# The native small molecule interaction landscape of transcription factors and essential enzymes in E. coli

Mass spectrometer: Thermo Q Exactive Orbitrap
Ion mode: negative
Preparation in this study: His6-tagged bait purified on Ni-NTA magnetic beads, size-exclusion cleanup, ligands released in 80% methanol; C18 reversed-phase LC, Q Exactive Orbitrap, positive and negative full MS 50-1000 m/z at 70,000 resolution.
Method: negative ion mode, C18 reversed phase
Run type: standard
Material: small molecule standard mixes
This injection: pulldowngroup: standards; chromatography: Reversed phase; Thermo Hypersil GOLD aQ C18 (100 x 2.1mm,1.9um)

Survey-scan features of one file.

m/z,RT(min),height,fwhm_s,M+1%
471.296,4.39,2.2e4,11,-
407.265,4.39,2.1e4,17,-
427.270,4.39,2.0e4,16,-
389.179,4.41,8.4e4,6,-
367.248,4.41,6.1e4,15,-
536.153,4.41,5.3e4,5,-
390.893,4.41,4.5e4,43,-
232.914,4.41,2.9e4,31,-
570.846,4.41,2.3e4,21,-
226.965,4.41,2.1e4,18,-
245.102,4.41,2.0e4,14,-
278.907,4.41,2.0e4,49,-
444.865,4.43,5.9e4,50,-
270.926,4.43,3.7e4,52,-
360.913,4.43,3.0e4,33,-
191.945,4.43,2.8e4,67,-
276.948,4.43,2.8e4,36,-
292.926,4.43,2.5e4,38,-
181.159,4.43,2.3e4,14,-
282.936,4.43,2.3e4,24,-
381.246,4.43,2.0e4,8,-
435.238,4.44,9.1e4,8,-
257.108,4.44,8.9e4,5,-
189.091,4.44,7.8e4,8,-
382.108,4.44,7.2e4,7,-
200.988,4.44,3.3e4,43,-
272.921,4.44,2.3e4,16,-
508.085,4.44,2.3e4,6,-
417.039,4.46,8.9e4,5,-
355.068,4.46,5.7e4,4,-
433.222,4.46,5.1e4,8,-
225.110,4.46,4.8e4,4,-
217.034,4.48,1.2e5,114,-
263.034,4.48,1.1e5,93,-
261.042,4.48,9.5e4,96,-
519.226,4.48,8.7e4,7,-
321.210,4.48,8.6e4,18,-
301.202,4.48,5.1e4,31,-
383.243,4.48,4.9e4,40,-
234.026,4.48,4.8e4,103,-
582.094,4.48,4.6e4,41,-
355.158,4.48,4.2e4,79,-
329.197,4.48,4.1e4,16,-
203.015,4.48,3.5e4,67,-
260.045,4.48,3.4e4,60,-
229.107,4.48,3.1e4,70,-
167.034,4.48,2.7e4,9,-
314.241,4.48,2.6e4,8,-
313.078,4.50,9.7e4,4,-
233.043,4.50,7.5e4,93,-
297.046,4.50,6.3e4,7,-
381.095,4.50,6.1e4,10,-
316.958,4.50,6.1e4,11,-
190.018,4.50,4.3e4,124,-
306.045,4.50,4.3e4,14,-
495.083,4.50,3.9e4,9,-
455.265,4.50,3.4e4,36,-
411.275,4.50,3.3e4,35,-
415.270,4.50,2.5e4,41,-
331.152,4.51,1.0e5,10,-
655.030,4.51,8.6e4,11,-
383.093,4.51,7.9e4,8,-
194.905,4.51,5.9e4,15,-
579.046,4.51,4.8e4,11,-
399.275,4.51,4.6e4,43,-
423.074,4.51,4.4e4,8,-
251.054,4.51,3.9e4,9,-
589.069,4.51,3.6e4,8,-
245.106,4.51,3.6e4,7,-
297.134,4.51,3.5e4,44,-
601.057,4.51,3.4e4,6,-
245.157,4.51,3.3e4,23,-
281.138,4.51,3.2e4,17,-
242.184,4.51,3.1e4,9,-
550.071,4.51,2.7e4,34,-
235.022,4.51,2.7e4,50,-
383.168,4.53,1.1e5,7,-
406.072,4.53,1.1e5,7,-
697.206,4.53,1.1e5,5,-
509.064,4.53,9.9e4,9,-
571.063,4.53,9.9e4,8,-
425.074,4.53,9.6e4,8,-
287.070,4.53,9.6e4,6,-
939.380,4.53,9.4e4,6,60
877.410,4.53,9.1e4,5,65
775.222,4.53,8.9e4,6,-
278.026,4.53,8.6e4,8,-
232.046,4.53,7.6e4,96,-
205.013,4.53,6.6e4,102,-
406.014,4.53,6.2e4,5,-
431.077,4.53,6.0e4,8,-
635.235,4.53,5.8e4,5,-
471.099,4.53,5.5e4,7,-
509.093,4.53,5.0e4,9,-
385.259,4.53,5.0e4,35,-
613.242,4.53,4.7e4,5,-
375.074,4.53,4.6e4,7,-
389.041,4.53,4.5e4,10,-
231.050,4.53,4.2e4,100,-
409.129,4.53,4.0e4,6,-
593.059,4.53,3.9e4,7,-
413.254,4.53,3.8e4,46,-
353.233,4.53,3.8e4,36,-
595.018,4.53,3.5e4,6,-
193.014,4.53,3.5e4,15,-
315.050,4.53,3.5e4,18,-
417.138,4.53,3.4e4,5,-
457.028,4.53,3.0e4,7,-
248.041,4.53,3.0e4,20,-
162.841,4.53,2.9e4,6,-
443.301,4.53,2.4e4,10,-
423.274,4.53,2.3e4,26,-
159.007,4.53,2.1e4,14,-
211.589,4.54,9.5e4,8,-
587.041,4.54,8.8e4,10,-
323.222,4.54,6.2e4,14,-
405.015,4.54,5.9e4,5,-
533.047,4.54,5.8e4,10,-
200.858,4.54,5.3e4,49,-
179.034,4.54,5.3e4,13,-
393.063,4.54,5.2e4,8,-
457.280,4.54,5.2e4,18,-
638.217,4.54,5.1e4,4,-
481.105,4.54,5.0e4,8,-
248.971,4.54,5.0e4,10,-
191.014,4.54,4.6e4,98,-
455.122,4.54,4.5e4,8,-
309.207,4.54,4.5e4,39,-
541.051,4.54,4.3e4,8,-
230.938,4.54,4.2e4,28,-
441.285,4.54,3.8e4,47,-
173.081,4.54,3.2e4,173,-
244.163,4.54,3.0e4,77,-
173.953,4.54,2.9e4,15,-
275.057,4.54,2.8e4,30,-
213.112,4.54,2.3e4,23,-
327.217,4.56,1.1e5,28,-
511.060,4.56,9.5e4,10,-
249.057,4.56,9.1e4,10,-
315.253,4.56,8.2e4,8,-
441.106,4.56,7.4e4,10,-
387.044,4.56,6.7e4,10,-
307.118,4.56,5.7e4,6,-
667.017,4.56,5.1e4,9,-
426.074,4.56,4.8e4,7,-
837.192,4.56,4.7e4,5,-
379.106,4.56,4.5e4,10,-
395.113,4.56,4.4e4,8,-
493.047,4.56,4.3e4,9,-
266.017,4.56,4.0e4,11,-
514.283,4.56,3.9e4,11,-
365.125,4.56,3.7e4,8,-
611.063,4.56,3.6e4,6,-
669.044,4.56,3.3e4,8,-
218.957,4.56,3.2e4,56,-
238.912,4.56,3.1e4,13,-
403.090,4.56,3.1e4,10,-
573.063,4.56,2.9e4,4,-
413.290,4.56,2.8e4,23,-
267.013,4.56,2.4e4,8,-
475.289,4.56,2.3e4,14,-
527.030,4.58,1.1e5,10,-
329.232,4.58,1.0e5,13,-
355.248,4.58,1.0e5,10,-
510.100,4.58,8.7e4,5,-
467.057,4.58,6.6e4,10,-
204.017,4.58,5.3e4,56,-
673.033,4.58,5.0e4,8,-
716.999,4.58,5.0e4,6,-
216.038,4.58,4.3e4,13,-
199.006,4.58,4.2e4,250,-
424.091,4.58,4.0e4,6,-
252.928,4.58,4.0e4,25,-
381.264,4.58,3.7e4,36,-
639.050,4.58,3.3e4,8,-
455.301,4.58,3.2e4,30,-
572.066,4.58,3.2e4,11,-
641.017,4.58,3.1e4,8,-
276.053,4.59,4.3e4,90,-
285.170,4.59,2.5e4,9,-
277.271,4.61,7.7e4,5,-
183.138,4.61,4.0e4,19,-
207.029,4.61,2.0e4,6,-
195.047,4.63,7.4e4,6,-
339.216,4.63,3.6e4,14,-
337.238,4.63,2.9e4,14,-
285.066,4.63,2.9e4,51,-
203.015,4.63,2.7e4,71,-
568.806,4.63,2.6e4,6,-
209.961,4.63,2.2e4,33,-
339.920,4.64,3.4e4,79,-
343.176,4.64,2.2e4,6,-
267.196,4.66,8.3e4,11,-
475.268,4.66,6.0e4,4,-
515.149,4.66,3.5e4,5,-
414.889,4.66,2.3e4,6,-
282.935,4.66,1.9e4,4,-
537.237,4.68,6.3e4,4,-
538.169,4.68,5.7e4,16,47
226.934,4.68,4.5e4,80,-
325.201,4.68,3.1e4,18,-
453.286,4.68,2.9e4,10,-
564.829,4.68,2.6e4,7,-
392.896,4.68,2.5e4,59,-
167.034,4.68,2.2e4,24,-
558.846,4.68,1.9e4,6,-
329.269,4.70,5.2e4,8,-
387.133,4.70,4.1e4,4,-
325.164,4.70,3.3e4,4,-
552.827,4.70,2.5e4,8,-
195.138,4.70,2.3e4,15,-
504.874,4.70,2.2e4,6,-
401.291,4.70,2.1e4,14,-
250.063,4.72,9.3e4,8,41
175.019,4.72,2.0e4,7,-
178.998,4.73,3.4e4,171,-
281.212,4.73,3.1e4,42,-
717.230,4.73,2.6e4,8,-
249.038,4.73,1.8e4,6,-
557.195,4.75,1.1e5,4,-
499.042,4.75,1.0e5,6,-
495.224,4.75,9.6e4,4,-
533.242,4.75,8.6e4,5,-
229.097,4.75,7.3e4,6,-
305.090,4.75,7.2e4,5,-
273.102,4.75,6.9e4,6,-
405.056,4.75,6.7e4,6,-
359.055,4.75,6.6e4,6,-
421.026,4.75,6.5e4,6,-
549.025,4.75,6.2e4,6,-
403.059,4.75,5.7e4,6,-
481.037,4.75,5.5e4,6,-
385.101,4.75,5.2e4,8,-
341.089,4.75,4.4e4,6,-
567.028,4.75,4.4e4,7,-
307.113,4.75,3.8e4,4,-
448.306,4.75,2.9e4,18,-
505.059,4.75,2.5e4,4,-
351.079,4.75,2.1e4,5,-
415.077,4.77,9.0e4,6,-
437.071,4.77,8.7e4,6,-
285.140,4.77,5.2e4,6,-
561.012,4.77,5.1e4,5,-
353.107,4.77,4.4e4,6,-
533.047,4.77,2.7e4,4,-
473.042,4.77,2.7e4,5,-
186.157,4.77,2.2e4,8,-
311.150,4.77,1.8e4,9,-
339.254,4.78,8.3e4,13,-
369.264,4.78,4.8e4,76,-
171.199,4.78,3.6e4,6,-
284.231,4.78,1.9e4,5,-
363.087,4.80,5.6e4,9,-
315.196,4.80,2.4e4,6,-
331.140,4.80,2.0e4,8,-
289.072,4.80,1.9e4,10,-
532.968,4.82,6.8e4,4,-
516.825,4.82,4.4e4,53,-
386.868,4.82,3.8e4,53,-
370.890,4.82,3.5e4,81,-
324.897,4.82,3.2e4,74,-
568.806,4.82,3.0e4,32,-
436.886,4.82,2.7e4,48,-
304.142,4.82,2.5e4,17,-
286.210,4.82,2.4e4,11,-
164.983,4.82,2.2e4,8,-
314.242,4.82,2.0e4,8,-
326.902,4.84,6.7e4,55,-
458.204,4.84,6.5e4,84,-
262.120,4.84,2.9e4,45,-
285.243,4.84,2.9e4,14,-
424.843,4.84,2.3e4,16,-
477.135,4.85,6.5e4,54,-
362.114,4.85,5.4e4,35,-
286.102,4.85,4.7e4,37,-
588.162,4.85,3.3e4,17,-
237.088,4.85,3.1e4,43,-
390.860,4.85,2.7e4,70,-
188.971,4.85,2.6e4,75,-
235.170,4.85,2.1e4,5,-
154.897,4.85,2.0e4,16,-
239.092,4.85,2.0e4,14,-
291.030,4.85,1.8e4,20,-
460.884,4.85,1.7e4,9,-
569.120,4.85,1.7e4,10,-
240.078,4.87,1.0e5,24,-
258.906,4.87,4.2e4,73,-
273.189,4.87,2.5e4,21,-
274.957,4.87,2.0e4,15,-
351.254,4.87,1.8e4,10,-
283.119,4.87,1.7e4,9,-
394.140,4.89,8.5e4,39,-
272.104,4.89,7.5e4,21,-
313.182,4.89,6.4e4,8,-
344.867,4.89,4.3e4,83,-
197.154,4.89,4.2e4,23,-
389.270,4.89,3.2e4,21,-
218.129,4.89,1.6e4,6,-
347.169,4.91,1.0e5,6,-
210.958,4.91,3.1e4,112,-
440.165,4.91,2.7e4,59,-
349.242,4.91,2.3e4,15,-
399.169,4.91,2.2e4,5,-
312.921,4.91,2.2e4,14,-
321.174,4.91,2.0e4,10,-
356.289,4.91,1.9e4,5,-
478.139,4.91,1.6e4,7,-
165.040,4.92,7.7e4,4,-
401.180,4.92,4.0e4,9,-
538.808,4.92,2.3e4,15,-
483.332,4.92,2.1e4,18,-
400.884,4.92,2.1e4,30,-
353.212,4.94,1.1e5,5,-
408.873,4.94,5.6e4,47,-
490.857,4.94,5.6e4,78,-
476.142,4.94,5.2e4,54,-
476.860,4.94,4.7e4,58,-
360.901,4.94,4.0e4,82,-
454.856,4.94,3.2e4,67,-
306.929,4.94,2.3e4,16,-
366.913,4.94,2.3e4,16,-
582.822,4.94,2.3e4,30,-
311.150,4.94,2.1e4,14,-
375.166,4.94,2.0e4,14,-
267.013,4.94,1.8e4,10,-
161.071,4.94,1.5e4,9,-
381.113,4.96,1.2e5,5,24
299.223,4.96,9.5e4,13,-
452.864,4.96,7.3e4,80,-
256.910,4.96,5.1e4,86,-
422.871,4.96,5.0e4,54,-
427.201,4.96,4.4e4,8,-
365.231,4.96,4.0e4,8,-
250.920,4.96,3.5e4,70,-
484.854,4.96,3.0e4,57,-
366.849,4.96,2.7e4,69,-
260.942,4.96,2.3e4,24,-
339.217,4.96,2.2e4,33,-
502.158,4.96,2.1e4,24,-
357.156,4.96,2.0e4,7,-
463.255,4.96,2.0e4,12,-
452.294,4.96,1.8e4,10,-
204.034,4.96,1.7e4,5,-
439.119,4.98,1.1e5,6,30
289.937,4.98,4.1e4,101,-
530.841,4.98,4.0e4,79,-
249.149,4.98,3.7e4,23,-
301.129,4.98,1.9e4,12,-
447.167,5.00,7.2e4,5,-
268.886,5.00,4.5e4,82,-
365.270,5.00,4.0e4,17,-
387.287,5.00,3.0e4,20,-
357.265,5.00,2.6e4,54,-
352.898,5.00,2.6e4,51,-
439.306,5.00,2.6e4,14,-
428.819,5.00,2.2e4,12,-
498.870,5.00,2.1e4,17,-
346.864,5.00,1.8e4,12,-
395.280,5.00,1.8e4,4,-
213.113,5.01,1.9e4,17,-
347.122,5.03,6.5e4,6,-
343.140,5.03,2.3e4,14,-
500.848,5.03,2.1e4,43,-
287.223,5.05,3.2e4,32,-
312.226,5.05,1.9e4,6,-
353.270,5.07,1.1e5,20,20
502.859,5.07,1.1e5,78,-
520.852,5.07,8.1e4,86,-
517.129,5.07,7.0e4,14,34
381.141,5.07,5.8e4,7,-
574.825,5.07,5.7e4,72,-
467.301,5.07,4.5e4,5,-
260.902,5.07,3.5e4,95,-
425.291,5.07,3.4e4,79,-
552.827,5.07,2.9e4,37,-
412.854,5.07,2.7e4,80,-
309.243,5.07,2.5e4,21,-
253.143,5.07,2.5e4,5,-
259.155,5.07,2.4e4,25,-
430.117,5.07,2.1e4,16,-
305.048,5.07,1.9e4,7,-
527.260,5.08,1.1e5,6,25
427.261,5.08,1.0e5,6,37
579.201,5.08,6.1e4,5,-
657.218,5.08,5.4e4,4,-
340.916,5.08,5.2e4,83,-
452.307,5.08,5.2e4,5,-
413.267,5.08,4.0e4,5,-
328.890,5.08,3.6e4,108,-
176.951,5.08,2.9e4,90,-
337.274,5.08,2.7e4,9,-
193.014,5.08,1.8e4,10,-
506.836,5.10,1.1e5,64,-
651.201,5.10,9.9e4,6,42
371.280,5.10,8.0e4,17,-
475.237,5.10,6.2e4,6,-
409.296,5.10,5.8e4,6,-
462.144,5.10,4.3e4,32,-
517.231,5.10,3.5e4,4,-
427.098,5.10,3.3e4,9,-
